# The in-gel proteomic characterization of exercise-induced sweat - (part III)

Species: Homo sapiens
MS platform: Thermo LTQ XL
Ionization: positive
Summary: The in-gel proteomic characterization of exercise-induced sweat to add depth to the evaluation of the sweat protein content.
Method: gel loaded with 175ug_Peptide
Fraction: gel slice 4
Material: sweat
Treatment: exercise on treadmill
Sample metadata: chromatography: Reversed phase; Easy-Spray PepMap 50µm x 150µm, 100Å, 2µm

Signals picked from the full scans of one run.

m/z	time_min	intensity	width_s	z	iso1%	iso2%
843.768	7.83	1.5e3	117	-	-	-
378.917	7.83	1.4e3	47	-	-	-
750.764	7.83	1.4e3	140	-	-	-
497.865	7.83	1.3e3	109	-	-	-
613.834	7.83	1.3e3	90	-	-	-
491.848	7.83	1.2e3	117	-	-	-
598.869	7.83	1.1e3	99	-	-	-
585.913	7.83	9.9e2	117	-	-	-
594.847	7.83	9.1e2	115	-	-	-
767.791	7.83	8.9e2	108	-	-	-
660.877	7.83	7.9e2	124	-	-	-
639.817	7.83	6.5e2	124	-	-	-
484.854	7.83	6.5e2	71	-	-	-
582.857	7.83	5.2e2	53	-	-	-
599.843	7.83	4.2e2	100	-	-	-
421.858	7.99	1.7e3	124	-	-	-
555.837	7.99	1.5e3	117	-	-	-
637.779	7.99	1.2e3	124	-	-	-
354.930	7.99	1.1e3	38	-	-	-
727.783	7.99	1.1e3	100	-	-	-
469.890	7.99	8.3e2	117	-	-	-
369.123	7.99	7.1e2	115	-	-	-
1108.712	7.99	5.9e2	90	-	-	-
529.832	7.99	5.5e2	124	-	-	-
504.850	7.99	5.0e2	99	-	-	-
404.832	7.99	4.4e2	81	-	-	-
457.873	8.15	4.0e3	124	-	-	-
705.800	8.15	2.0e3	117	-	-	-
772.772	8.15	1.1e3	108	-	-	-
411.946	8.15	9.3e2	124	-	-	-
489.930	8.15	7.5e2	81	-	-	-
385.915	8.15	7.3e2	72	-	-	-
671.825	8.15	7.0e2	115	-	-	-
460.870	8.15	6.8e2	108	-	-	-
360.865	8.15	6.1e2	225	-	-	-
841.778	8.15	5.8e2	90	-	-	-
617.811	8.15	5.5e2	46	-	-	-
643.796	8.15	5.5e2	115	-	-	-
437.872	8.15	5.2e2	98	-	-	-
382.880	8.15	4.6e2	100	-	-	-
826.806	8.31	3.7e3	124	1	17	-
761.760	8.31	3.0e3	124	-	-	-
575.848	8.31	1.8e3	108	-	-	-
742.748	8.31	1.7e3	71	1	29	-
403.852	8.31	1.5e3	124	-	-	-
720.827	8.31	1.2e3	123	-	-	-
461.850	8.31	1.2e3	109	-	-	-
687.790	8.31	1.1e3	117	-	-	-
829.783	8.31	1.1e3	81	-	-	-
633.793	8.31	1.0e3	100	-	-	-
575.795	8.31	9.0e2	119	-	-	-
357.875	8.31	8.8e2	190	-	-	-
907.692	8.31	7.6e2	105	-	-	-
479.855	8.31	7.6e2	53	-	-	-
426.952	8.31	6.4e2	90	-	-	-
613.873	8.31	6.2e2	89	-	-	-
629.762	8.31	5.7e2	90	-	-	-
846.796	8.31	5.5e2	71	-	-	-
747.812	8.31	5.4e2	63	-	-	-
640.767	8.31	5.2e2	124	-	-	-
759.766	8.31	5.0e2	128	-	-	-
450.874	8.31	4.8e2	123	-	-	-
779.724	8.31	4.6e2	108	-	-	-
554.856	8.45	4.6e3	124	1	12	-
690.831	8.45	4.1e3	124	1	13	-
832.823	8.45	3.5e3	117	1	18	-
706.803	8.45	3.1e3	124	-	-	-
714.811	8.45	2.5e3	128	1	20	-
711.771	8.45	2.0e3	128	-	-	-
595.862	8.45	2.0e3	117	-	-	-
587.830	8.45	1.8e3	124	-	-	-
730.806	8.45	1.7e3	115	-	-	-
801.783	8.45	1.5e3	134	-	-	-
373.884	8.45	1.3e3	199	-	-	-
451.861	8.45	1.2e3	134	-	-	-
582.875	8.45	1.2e3	124	-	-	-
745.788	8.45	1.1e3	117	1	38	-
866.760	8.45	9.6e2	109	-	-	-
600.848	8.45	8.4e2	124	-	-	-
574.851	8.45	8.3e2	125	-	-	-
739.771	8.45	8.3e2	124	-	-	-
548.900	8.45	8.1e2	108	-	-	-
408.920	8.45	7.9e2	99	-	-	-
441.874	8.45	7.8e2	100	-	-	-
1098.757	8.45	7.4e2	100	-	-	-
459.868	8.45	7.3e2	124	-	-	-
520.830	8.45	7.3e2	134	-	-	-
1043.667	8.45	7.3e2	98	-	-	-
732.753	8.45	7.2e2	100	-	-	-
464.890	8.45	7.1e2	109	-	-	-
428.891	8.45	7.1e2	115	-	-	-
498.848	8.45	6.7e2	109	-	-	-
412.872	8.45	6.4e2	100	-	-	-
763.752	8.45	5.4e2	62	-	-	-
394.920	8.45	5.3e2	52	-	-	-
703.761	8.45	5.3e2	100	-	-	-
441.924	8.45	4.5e2	90	-	-	-
509.875	8.45	4.4e2	105	-	-	-
376.860	8.45	4.1e2	79	-	-	-
375.891	8.45	4.0e2	62	-	-	-
572.866	8.56	5.5e3	124	1	12	-
434.907	8.56	4.8e3	124	-	-	-
557.832	8.56	4.6e3	124	-	-	-
588.838	8.56	3.5e3	124	-	-	-
416.902	8.56	3.2e3	117	-	-	-
708.842	8.56	2.9e3	117	-	-	-
723.806	8.56	2.9e3	124	1	38	19
570.828	8.56	2.7e3	117	-	-	-
442.908	8.56	2.6e3	117	-	-	-
606.772	8.56	2.5e3	124	1	42	-
874.746	8.56	2.5e3	124	1	55	-
712.820	8.56	2.4e3	108	-	-	-
464.873	8.56	2.3e3	124	-	-	-
506.837	8.56	2.0e3	124	-	-	-
469.866	8.56	1.9e3	124	-	-	-
897.736	8.56	1.8e3	117	-	-	-
360.915	8.56	1.8e3	124	-	-	-
619.822	8.56	1.8e3	128	-	-	-
763.798	8.56	1.7e3	128	-	-	-
848.795	8.56	1.5e3	100	-	-	-
693.807	8.56	1.4e3	115	-	-	-
602.795	8.56	1.3e3	128	1	60	-
591.808	8.56	1.3e3	124	-	-	-
881.764	8.56	1.3e3	117	-	-	-
436.892	8.56	1.2e3	117	-	-	-
611.811	8.56	1.1e3	86	-	-	-
860.789	8.56	1.0e3	108	-	-	-
1027.694	8.56	9.7e2	117	-	-	-
360.907	8.56	9.5e2	109	-	-	-
430.873	8.56	9.5e2	109	-	-	-
782.779	8.56	9.4e2	115	-	-	-
669.785	8.56	9.3e2	124	-	-	-
868.729	8.56	9.2e2	124	-	-	-
825.805	8.56	9.0e2	124	-	-	-
446.887	8.56	9.0e2	90	-	-	-
838.841	8.56	7.8e2	100	-	-	-
995.757	8.56	7.2e2	100	-	-	-
600.865	8.56	7.2e2	109	-	-	-
765.752	8.56	7.2e2	100	-	-	-
620.834	8.56	7.2e2	90	-	-	-
653.751	8.56	7.2e2	34	-	-	-
807.800	8.56	7.0e2	105	-	-	-
616.817	8.56	6.9e2	81	-	-	-
653.822	8.56	6.9e2	77	-	-	-
611.836	8.56	6.7e2	125	-	-	-
959.742	8.56	6.6e2	100	-	-	-
534.971	8.56	6.6e2	189	-	-	-
633.840	8.56	6.3e2	125	-	-	-
751.763	8.56	5.2e2	68	-	-	-
562.927	8.56	5.2e2	72	-	-	-
453.918	8.56	5.1e2	71	-	-	-
757.783	8.56	5.1e2	124	-	-	-
844.767	8.56	5.1e2	90	-	-	-
614.842	8.56	4.9e2	90	-	-	-
546.860	8.56	4.5e2	81	-	-	-
736.796	8.56	4.4e2	81	-	-	-
878.724	8.56	4.3e2	34	-	-	-
600.823	8.56	3.7e2	79	-	-	-
448.878	8.72	6.0e3	124	-	-	-
376.888	8.72	2.5e3	124	-	-	-
566.890	8.72	2.4e3	117	-	-	-
587.855	8.72	2.1e3	124	-	-	-
689.831	8.72	2.0e3	124	-	-	-
649.788	8.72	1.9e3	128	-	-	-
665.809	8.72	1.8e3	124	-	-	-
730.784	8.72	1.7e3	105	-	-	-
850.786	8.72	1.6e3	117	-	-	-
350.886	8.72	1.5e3	124	-	-	-
375.880	8.72	1.4e3	124	-	-	-
368.876	8.72	1.3e3	128	-	-	-
611.856	8.72	1.3e3	124	-	-	-
366.885	8.72	1.2e3	90	-	-	-
358.877	8.72	1.2e3	117	-	-	-
594.808	8.72	1.2e3	150	-	-	-
968.799	8.72	1.1e3	109	-	-	-
592.822	8.72	9.2e2	117	-	-	-
514.844	8.72	9.1e2	81	-	-	-
429.951	8.72	9.0e2	115	-	-	-
642.811	8.72	8.2e2	100	-	-	-
1010.722	8.72	7.5e2	129	1	82	-
438.817	8.72	7.5e2	90	-	-	-
622.788	8.72	7.4e2	115	-	-	-
390.873	8.72	7.0e2	119	-	-	-
478.880	8.72	6.3e2	108	-	-	-
732.821	8.72	6.2e2	115	-	-	-
884.701	8.72	5.8e2	108	-	-	-
517.847	8.72	5.8e2	100	-	-	-
905.747	8.72	5.6e2	62	-	-	-
488.808	8.72	5.6e2	61	-	-	-
484.878	8.72	5.6e2	90	-	-	-
712.801	8.72	5.5e2	46	-	-	-
491.925	8.72	5.4e2	90	-	-	-
797.758	8.72	5.4e2	100	-	-	-
759.802	8.72	4.9e2	71	-	-	-
597.826	8.72	4.3e2	81	-	-	-
902.713	8.72	4.3e2	62	-	-	-
465.924	8.72	3.9e2	71	-	-	-
492.860	8.72	3.8e2	71	-	-	-
738.771	8.86	3.3e3	128	-	-	-
399.875	8.86	2.4e3	128	-	-	-
454.902	8.86	2.1e3	117	-	-	-
823.766	8.86	2.0e3	128	-	-	-
470.874	8.86	2.0e3	128	-	-	-
596.846	8.86	1.9e3	117	-	-	-
507.820	8.86	1.9e3	124	-	-	-
842.778	8.86	1.9e3	124	-	-	-
978.754	8.86	1.7e3	105	-	-	-
417.886	8.86	1.5e3	119	-	-	-
584.853	8.86	1.4e3	115	-	-	-
891.718	8.86	1.2e3	105	-	-	-
517.790	8.86	1.1e3	142	-	-	-
380.884	8.86	1.1e3	128	-	-	-
564.864	8.86	1.0e3	108	-	-	-
769.769	8.86	9.6e2	108	-	-	-
861.780	8.86	9.0e2	62	-	-	-
354.078	8.86	8.6e2	100	-	-	-
456.847	8.86	8.5e2	52	-	-	-
483.847	8.86	7.7e2	125	-	-	-
577.900	8.86	7.6e2	109	-	-	-
374.892	8.86	6.1e2	98	-	-	-
493.871	8.86	5.7e2	70	-	-	-
515.828	8.86	4.1e2	45	-	-	-
728.787	8.86	3.5e2	62	-	-	-
514.115	8.86	3.4e2	62	-	-	-
535.850	9.02	6.0e3	124	-	-	-
625.785	9.02	4.7e3	124	-	-	-
487.824	9.02	2.4e3	128	-	-	-
702.865	9.02	1.4e3	124	-	-	-
468.850	9.02	1.3e3	132	-	-	-
603.827	9.02	1.0e3	90	-	-	-
886.740	9.02	1.0e3	117	-	-	-
755.744	9.02	1.0e3	108	-	-	-
722.776	9.02	9.2e2	108	-	-	-
530.837	9.02	9.1e2	108	-	-	-
571.882	9.02	8.7e2	115	-	-	-
480.843	9.02	7.8e2	90	-	-	-
513.813	9.02	7.6e2	134	-	-	-
984.770	9.02	7.4e2	90	-	-	-
766.807	9.02	7.3e2	128	-	-	-
721.811	9.02	7.0e2	123	-	-	-
479.813	9.02	6.1e2	100	-	-	-
635.838	9.02	5.9e2	100	-	-	-
762.763	9.02	5.2e2	45	-	-	-
674.853	9.02	4.9e2	108	-	-	-
872.705	9.02	4.3e2	90	-	-	-
962.782	9.18	2.2e3	117	-	-	-
446.868	9.18	1.2e3	134	-	-	-
654.805	9.18	1.2e3	124	-	-	-
707.794	9.18	1.1e3	128	-	-	-
700.840	9.18	1.0e3	115	-	-	-
785.764	9.18	1.0e3	105	-	-	-
773.755	9.18	1.0e3	140	-	-	-
866.782	9.18	1.0e3	109	-	-	-
433.851	9.18	8.8e2	128	-	-	-
579.773	9.18	8.3e2	100	-	-	-
683.821	9.18	7.0e2	96	-	-	-
742.778	9.18	6.1e2	109	-	-	-
1033.710	9.18	6.0e2	98	-	-	-
838.799	9.18	5.5e2	115	-	-	-
475.860	9.18	5.3e2	115	-	-	-
486.846	9.18	5.1e2	89	-	-	-
885.753	9.18	4.8e2	90	-	-	-
854.772	9.18	4.6e2	86	-	-	-
748.816	9.18	3.7e2	45	-	-	-
569.825	9.34	3.0e3	128	-	-	-
495.808	9.34	6.2e2	89	-	-	-
584.792	9.48	1.2e3	56	-	-	-
470.830	9.48	1.1e3	69	-	-	-
702.804	9.48	9.6e2	98	-	-	-
430.854	9.59	6.0e3	70	-	-	-
559.812	9.59	5.8e3	56	1	21	-
566.829	9.59	3.7e3	42	-	-	-
405.832	9.59	3.1e3	50	-	-	-
446.826	9.59	3.0e3	52	-	-	-
454.834	9.59	2.1e3	74	-	-	-
489.803	9.59	2.0e3	50	-	-	-
705.743	9.59	1.7e3	42	-	-	-
436.871	9.59	1.4e3	87	-	-	-
671.764	9.59	1.4e3	68	-	-	-
575.781	9.59	1.2e3	35	-	-	-
388.873	9.59	1.1e3	54	-	-	-
712.761	9.59	1.1e3	74	-	-	-
576.785	9.59	1.0e3	61	-	-	-
695.787	9.59	8.8e2	59	-	-	-
553.801	9.59	7.7e2	69	-	-	-
451.873	9.59	5.6e2	24	-	-	-
915.702	9.59	4.6e2	61	-	-	-
429.793	9.65	4.3e3	33	1	17	-
689.770	9.65	3.8e3	42	-	-	-
418.881	9.65	3.4e3	61	-	-	-
571.805	9.65	3.1e3	32	-	-	-
413.926	9.65	3.1e3	44	-	-	-
608.752	9.65	2.6e3	40	1	30	-
570.820	9.65	2.3e3	41	-	-	-
435.907	9.65	2.2e3	60	-	-	-
586.794	9.65	1.7e3	56	-	-	-
458.820	9.65	1.6e3	42	-	-	-
582.801	9.65	1.5e3	94	-	-	-
442.848	9.65	1.4e3	89	-	-	-
411.788	9.65	1.4e3	35	-	-	-
594.795	9.65	1.3e3	56	-	-	-
414.829	9.65	1.3e3	33	-	-	-
427.814	9.65	1.3e3	70	-	-	-
452.783	9.65	1.2e3	33	-	-	-
441.847	9.65	1.1e3	58	-	-	-
445.824	9.65	1.0e3	66	-	-	-
565.768	9.65	9.8e2	24	-	-	-
448.865	9.65	9.1e2	25	-	-	-
400.876	9.65	8.2e2	35	-	-	-
565.866	9.65	7.8e2	51	-	-	-
720.767	9.65	7.7e2	54	-	-	-
392.847	9.65	7.0e2	32	-	-	-
589.815	9.65	6.2e2	32	-	-	-
612.728	9.65	5.5e2	32	-	-	-
725.819	9.65	5.0e2	77	-	-	-
386.830	9.76	6.2e3	25	-	-	-
381.875	9.76	5.8e3	25	-	-	-
372.927	9.76	4.9e3	25	-	-	-
382.838	9.76	4.7e3	26	-	-	-
371.866	9.76	3.9e3	26	-	-	-
403.857	9.76	3.7e3	26	-	-	-
394.862	9.76	3.6e3	22	-	-	-
389.907	9.76	3.4e3	25	-	-	-
377.883	9.76	2.9e3	21	-	-	-
501.824	9.76	2.8e3	25	-	-	-
391.786	9.76	2.7e3	25	-	-	-
408.812	9.76	2.5e3	25	-	-	-
392.794	9.76	2.1e3	25	-	-	-
389.806	9.76	1.8e3	32	-	-	-
436.811	9.76	1.8e3	42	-	-	-
407.811	9.76	1.8e3	32	-	-	-
402.856	9.76	1.8e3	24	-	-	-
397.900	9.76	1.8e3	25	-	-	-
435.750	9.76	1.6e3	26	-	-	-
419.882	9.76	1.6e3	33	-	-	-
384.851	9.76	1.4e3	32	-	-	-
398.902	9.76	1.4e3	25	-	-	-
413.768	9.76	1.4e3	25	-	-	-
533.717	9.76	1.2e3	25	-	-	-
541.807	9.76	1.1e3	87	-	-	-
408.872	9.76	1.0e3	34	-	-	-
371.953	9.76	1.0e3	50	-	-	-
713.751	9.76	8.9e2	50	-	-	-
466.827	9.76	8.8e2	53	-	-	-
387.823	9.76	7.9e2	32	-	-	-
577.840	9.76	5.9e2	34	-	-	-
476.830	9.76	3.8e2	33	-	-	-
376.821	9.87	6.5e3	26	-	-	-
366.911	9.87	4.0e3	21	-	-	-
355.901	9.87	4.0e3	25	-	-	-
398.803	9.87	3.4e3	33	-	-	-
464.760	9.87	3.1e3	15	-	-	-
367.777	9.87	3.0e3	17	-	-	-
360.856	9.87	2.7e3	25	-	-	-
389.759	9.87	2.6e3	17	-	-	-
404.820	9.87	1.8e3	27	-	-	-
366.793	9.87	1.8e3	17	-	-	-
374.951	9.87	1.7e3	31	-	-	-
454.750	9.87	1.5e3	15	-	-	-
410.995	9.87	1.5e3	25	-	-	-
467.736	9.87	1.3e3	21	-	-	-
404.978	9.87	1.2e3	32	-	-	-
372.951	9.87	1.1e3	43	-	-	-
380.764	9.87	9.1e2	21	-	-	-
361.837	9.87	8.4e2	18	-	-	-
391.803	9.87	5.7e2	33	-	-	-
356.784	10.00	3.7e3	21	-	-	-
362.801	10.00	1.7e3	25	-	-	-
387.865	10.00	9.7e2	77	-	-	-
708.794	10.00	9.7e2	143	-	-	-
502.774	10.00	8.4e2	45	-	-	-
372.756	10.00	8.1e2	25	-	-	-
368.838	10.00	6.7e2	26	-	-	-
756.721	10.00	6.4e2	42	-	-	-
430.801	10.00	6.4e2	33	-	-	-
615.759	10.02	2.3e3	39	-	-	-
744.727	10.02	1.3e3	52	-	-	-
621.716	10.02	1.2e3	21	-	-	-
492.758	10.02	9.6e2	26	-	-	-
597.755	10.02	9.1e2	14	-	-	-
461.779	10.02	8.7e2	46	-	-	-
350.827	10.02	7.4e2	45	-	-	-
492.133	10.02	7.1e2	35	-	-	-
496.811	10.02	7.0e2	17	-	-	-
691.767	10.02	6.5e2	131	-	-	-
486.802	10.04	3.7e3	26	-	-	-
372.902	10.04	1.1e3	60	-	-	-
479.784	10.04	9.5e2	44	-	-	-
638.748	10.04	7.0e2	58	-	-	-
585.798	10.04	6.3e2	95	-	-	-
475.004	10.07	1.4e3	218	-	-	-
578.823	10.07	1.2e3	66	-	-	-
383.826	10.07	7.3e2	26	-	-	-
664.698	10.07	4.6e2	28	-	-	-
530.858	10.11	9.5e2	96	-	-	-
438.875	10.11	7.3e2	47	-	-	-
563.788	10.11	6.1e2	105	-	-	-
825.745	10.11	5.2e2	28	-	-	-
401.985	10.18	1.2e3	103	-	-	-
381.935	10.19	1.1e3	76	-	-	-
